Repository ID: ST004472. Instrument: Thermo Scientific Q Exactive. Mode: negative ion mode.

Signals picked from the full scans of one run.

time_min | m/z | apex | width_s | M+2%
6.57 | 165.019 | 7.8e4 | 114 | -
6.58 | 94.951 | 4.3e4 | 12 | -
6.58 | 120.987 | 2.8e4 | 23 | -
6.58 | 146.909 | 2.7e4 | 27 | -
6.59 | 118.975 | 2.9e4 | 23 | -
6.59 | 126.859 | 2.4e4 | 23 | -
6.59 | 140.963 | 2.4e4 | 21 | -
6.59 | 285.270 | 1.6e4 | 38 | -
6.60 | 157.023 | 1.8e4 | 157 | -
6.61 | 86.024 | 1.2e5 | 260 | -
6.61 | 100.040 | 2.8e4 | 183 | -
6.61 | 200.002 | 2.2e4 | 41 | -
6.61 | 154.025 | 1.6e4 | 86 | -
6.63 | 95.011 | 4.0e4 | 8 | -
6.63 | 119.059 | 2.4e4 | 7 | -
6.63 | 121.073 | 2.4e4 | 7 | -
6.63 | 126.951 | 2.2e4 | 7 | -
6.63 | 211.882 | 5.1e4 | 80 | -
6.63 | 94.951 | 3.9e4 | 3 | -
6.63 | 225.149 | 2.3e4 | 78 | -
6.63 | 293.340 | 2.1e4 | 9 | -
6.63 | 311.295 | 1.9e4 | 52 | -
6.64 | 329.152 | 9.3e4 | 98 | -
6.64 | 293.015 | 3.4e4 | 10 | -
6.64 | 351.134 | 2.2e4 | 28 | -
6.64 | 255.102 | 1.6e4 | 10 | -
6.65 | 187.107 | 7.5e4 | 233 | -
6.65 | 204.924 | 3.9e4 | 74 | -
6.65 | 148.970 | 2.7e4 | 152 | -
6.65 | 351.220 | 1.7e4 | 34 | -
6.66 | 95.010 | 4.3e4 | 5 | -
6.66 | 121.071 | 2.9e4 | 19 | -
6.66 | 257.239 | 2.4e4 | 64 | -
6.66 | 155.063 | 2.1e4 | 21 | -
6.68 | 220.146 | 8.2e4 | 38 | -
6.68 | 326.012 | 1.7e4 | 45 | -
6.69 | 135.045 | 7.8e4 | 4 | -
6.69 | 237.108 | 4.0e4 | 33 | -
6.69 | 289.025 | 1.9e4 | 72 | -
6.69 | 175.124 | 1.6e4 | 142 | -
